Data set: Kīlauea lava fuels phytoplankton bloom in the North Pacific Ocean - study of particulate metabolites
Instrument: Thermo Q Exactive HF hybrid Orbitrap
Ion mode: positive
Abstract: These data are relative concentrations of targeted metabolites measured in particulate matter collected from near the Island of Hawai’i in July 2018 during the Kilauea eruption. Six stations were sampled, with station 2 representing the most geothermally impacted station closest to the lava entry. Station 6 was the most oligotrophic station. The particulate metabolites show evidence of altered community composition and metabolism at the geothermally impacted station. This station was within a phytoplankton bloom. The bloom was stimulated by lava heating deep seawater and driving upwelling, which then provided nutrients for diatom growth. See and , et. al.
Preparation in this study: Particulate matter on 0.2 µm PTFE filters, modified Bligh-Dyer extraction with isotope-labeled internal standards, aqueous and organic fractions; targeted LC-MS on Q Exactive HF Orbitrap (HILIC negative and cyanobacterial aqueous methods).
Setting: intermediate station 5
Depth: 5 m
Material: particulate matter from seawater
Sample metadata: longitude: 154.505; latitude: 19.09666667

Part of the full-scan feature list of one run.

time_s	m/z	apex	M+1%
54	229.155	2.0e5	-
54	180.136	1.2e5	-
54	239.034	1.2e5	-
54	159.065	1.1e5	-
54	204.979	7.7e4	-
54	110.060	7.7e4	-
54	288.192	7.6e5	-
54	209.045	7.0e5	14
54	246.964	6.8e5	-
54	191.034	6.5e5	-
54	202.180	6.2e5	-
54	221.084	5.5e5	-
54	184.980	3.0e5	-
54	243.059	2.9e5	-
54	465.122	2.8e5	-
54	127.033	2.7e5	-
54	330.936	2.4e5	-
54	304.922	2.4e5	-
54	270.181	2.3e5	-
54	179.017	2.2e5	-
54	116.053	2.2e5	-
54	248.961	2.2e5	-
54	282.928	2.1e5	-
54	260.946	1.8e5	-
54	267.080	1.7e5	-
54	306.919	1.6e5	-
54	254.043	1.5e5	-
54	286.972	1.5e5	-
54	284.925	1.5e5	-
54	262.943	1.4e5	-
54	223.056	1.4e5	-
54	250.600	1.4e5	-
54	230.139	1.4e5	-
54	220.998	1.4e5	-
54	218.139	1.3e5	-
54	125.553	1.2e5	-
54	388.895	1.1e5	-
54	362.881	1.0e5	-
54	350.915	1.0e5	-
54	304.970	1.0e5	-
54	276.923	9.4e4	-
55	232.061	8.2e5	-
55	244.014	5.7e5	-
55	308.954	4.2e5	-
55	224.982	2.6e5	-
55	246.011	2.2e5	-
55	162.998	2.2e5	-
55	306.004	1.9e5	-
55	220.043	1.8e5	-
55	200.041	1.7e5	-
55	229.079	1.5e5	-
55	222.113	1.5e5	-
55	228.993	1.5e5	-
55	259.991	1.4e5	-
55	231.027	1.4e5	-
55	354.947	1.2e5	-
55	157.054	1.2e5	-
55	228.035	1.2e5	-
55	185.049	1.2e5	-
55	270.975	1.2e5	-
55	122.033	1.1e5	-
55	140.534	9.7e4	-
55	114.045	8.9e4	-
55	153.054	5.3e5	-
55	196.021	4.9e5	-
55	190.013	4.6e5	-
55	196.154	3.3e5	-
55	270.958	2.4e5	-
55	135.030	1.7e5	-
55	260.161	1.5e5	-
55	213.000	1.4e5	-
55	198.008	1.4e5	-
55	141.091	1.3e5	-
55	222.032	1.1e5	-
55	140.034	1.0e5	-
55	220.032	1.0e5	-
55	242.938	1.0e5	-
55	112.040	9.7e4	-
55	108.081	9.5e4	-
55	143.069	9.2e4	-
55	110.035	8.9e4	-
55	212.139	3.7e5	-
55	168.123	3.3e5	-
55	153.041	2.8e5	-
55	166.072	2.5e5	-
55	120.024	1.9e5	-
55	278.037	1.8e5	-
55	195.113	1.7e5	-
55	288.203	1.3e5	-
55	187.058	1.3e5	-
55	185.031	7.0e4	-
56	157.047	3.0e5	-
56	120.048	1.3e5	-
56	203.040	1.3e5	-
56	172.170	1.0e5	-
56	208.100	6.3e5	-
56	149.027	1.9e5	-
56	241.155	1.6e5	-
56	250.111	1.3e5	-
56	163.019	1.1e5	-
56	178.865	9.1e4	-
56	310.863	8.9e4	-
56	185.942	8.2e4	-
56	210.856	7.6e4	-
56	386.786	7.0e4	-
56	430.697	5.7e4	-
56	233.100	2.9e5	-
56	160.020	8.1e4	-
56	311.817	7.0e4	-
56	366.722	5.5e4	-
57	123.055	3.7e5	-
57	396.815	7.9e4	-
57	153.127	7.8e4	-
57	167.090	7.6e4	-
57	213.077	6.5e4	-
57	279.901	6.4e4	-
57	296.882	5.4e4	-
57	416.178	3.5e5	-
57	450.139	1.7e5	-
57	494.089	8.0e4	-
57	144.004	7.4e4	-
57	221.942	7.1e4	-
57	126.005	6.1e4	-
57	221.140	1.6e5	-
57	438.160	1.2e5	-
57	414.162	9.9e4	-
57	354.089	9.2e4	-
57	338.960	9.1e4	-
57	147.990	8.2e4	-
57	496.086	8.1e4	-
57	287.896	7.7e4	-
57	171.008	7.7e4	-
57	162.002	7.2e4	-
57	408.702	7.1e4	-
57	308.865	6.3e4	-
57	239.967	6.1e4	-
57	193.065	6.0e4	-
57	303.902	5.4e4	-
57	94.546	6.1e5	-
57	262.888	1.8e5	-
57	180.574	1.1e5	-
57	204.995	9.6e4	-
57	233.125	8.2e4	-
57	364.811	6.7e4	-
57	252.837	6.0e4	-
57	281.898	5.8e4	-
58	202.997	6.2e5	-
58	262.050	3.1e5	-
58	317.134	2.5e5	-
58	330.863	8.7e4	-
58	313.814	7.0e4	-
58	101.028	6.9e4	-
58	159.499	6.7e4	-
58	255.944	5.7e4	-
58	247.129	2.4e5	-
58	181.072	1.4e5	-
58	204.957	9.1e4	-
58	252.941	6.8e4	-
58	219.929	6.5e4	-
58	152.947	4.7e4	-
58	299.160	2.9e5	-
58	244.024	2.8e5	-
58	152.041	1.7e5	-
58	197.122	9.4e4	-
58	174.527	7.6e4	-
58	229.925	6.2e4	-
58	226.951	5.4e4	-
59	123.044	6.0e5	-
59	119.049	2.9e5	-
59	245.936	2.5e5	-
59	147.044	2.4e5	-
59	122.060	2.4e5	-
59	91.055	2.1e5	-
59	226.045	1.7e5	-
59	160.982	1.2e5	-
59	257.889	7.3e4	-
59	301.139	7.3e4	-
59	229.155	7.0e4	-
59	137.002	6.9e4	-
59	152.983	6.6e4	-
59	99.014	6.1e4	-
59	193.924	5.2e4	-
59	271.919	5.1e4	-
59	252.904	4.8e4	-
59	331.186	6.1e5	17
59	218.975	3.0e5	-
59	221.008	2.9e5	-
59	317.171	2.4e5	-
59	316.978	2.0e5	-
59	323.091	1.5e5	-
59	185.165	1.1e5	-
59	154.013	9.2e4	-
59	168.025	9.2e4	-
59	155.993	9.1e4	-
59	114.498	7.7e4	-
59	249.946	7.5e4	-
59	137.060	7.4e4	-
59	109.065	7.1e4	-
59	121.065	6.8e4	-
59	379.148	6.5e5	16
